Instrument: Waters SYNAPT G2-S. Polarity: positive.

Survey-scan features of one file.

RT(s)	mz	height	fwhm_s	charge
766	689.491	7.9e2	8	-
766	133.087	5.3e2	9	-
766	864.681	4.7e2	23	-
766	637.468	3.6e2	8	-
767	557.410	4.4e2	27	-
767	820.650	4.3e2	23	-
768	610.578	1.3e3	7	1
768	733.527	4.8e2	8	-
769	705.507	9.3e2	19	-
769	827.624	6.4e2	14	-
769	788.588	4.6e2	19	-
769	151.097	4.0e2	57	-
769	702.537	3.7e2	17	-
769	675.510	3.6e2	6	-
770	354.287	5.5e2	10	-
770	645.453	4.9e2	7	-
770	787.621	4.8e2	5	-
770	663.500	4.8e2	7	-
770	891.669	4.4e2	15	1
770	482.405	4.3e2	19	-
770	759.648	4.2e2	7	-
770	689.528	3.9e2	76	-
770	442.300	3.8e2	34	-
770	877.646	3.8e2	16	-
771	215.126	5.6e2	34	-
771	703.542	5.3e2	18	1
771	628.552	4.9e2	17	-
771	759.589	4.0e2	12	-
771	839.658	3.9e2	34	-
771	651.482	3.9e2	11	-
772	738.572	7.8e2	57	-
772	1084.808	6.6e2	14	1
772	522.384	5.7e2	14	-
772	761.574	5.2e2	22	-
772	864.670	5.1e2	8	-
772	493.347	4.6e2	10	-
772	621.451	4.6e2	44	-
772	703.551	4.5e2	12	-
772	745.544	4.5e2	14	-
772	677.478	4.3e2	18	-
772	812.586	3.7e2	13	-
773	813.643	4.8e2	11	-
773	761.612	4.5e2	8	-
773	593.414	4.2e2	13	-
773	706.512	4.2e2	11	-
773	971.748	4.1e2	13	-
773	1014.765	3.9e2	16	1
773	696.578	3.8e2	25	-
773	309.281	3.7e2	7	-
773	534.315	3.6e2	20	-
774	770.564	6.5e2	31	-
774	705.499	6.1e2	8	-
776	649.480	1.4e3	14	1
776	717.506	1.0e3	12	1
776	826.624	7.7e2	24	-
776	701.527	6.5e2	9	-
776	761.602	5.9e2	12	-
776	754.697	5.2e2	7	-
776	789.605	5.1e2	15	-
776	633.506	5.1e2	16	-
776	917.705	4.9e2	18	-
776	734.543	4.8e2	14	-
776	811.582	4.6e2	18	-
776	817.630	4.6e2	10	-
776	689.474	4.5e2	11	1
776	458.275	4.5e2	80	-
776	668.617	4.4e2	15	-
776	512.415	4.3e2	27	-
776	327.250	4.2e2	10	-
776	600.470	4.1e2	23	-
776	388.393	4.0e2	11	-
776	627.431	4.0e2	10	-
776	430.242	3.7e2	17	-
776	721.525	3.6e2	16	-
776	335.126	3.6e2	14	-
777	719.522	1.3e3	14	-
777	1040.780	9.9e2	15	1
777	970.738	7.3e2	10	1
777	747.564	5.1e2	18	-
777	594.370	4.8e2	35	-
777	814.583	4.4e2	14	-
777	698.587	4.3e2	13	-
777	727.539	3.6e2	7	-
778	445.263	8.9e2	36	-
778	776.543	4.8e2	11	-
778	701.538	4.6e2	10	-
778	561.359	4.3e2	28	-
778	335.167	4.3e2	12	-
778	746.539	3.6e2	25	-
779	771.555	4.0e2	24	-
780	996.755	2.1e3	6	1
780	926.722	5.4e2	7	1
780	308.207	4.1e2	27	-
780	535.470	3.6e2	6	-
781	952.728	1.3e3	7	1
781	926.711	6.8e2	8	1
781	816.589	5.8e2	10	-
781	733.523	4.5e2	6	-
781	504.439	4.4e2	5	-
781	291.141	4.0e2	32	-
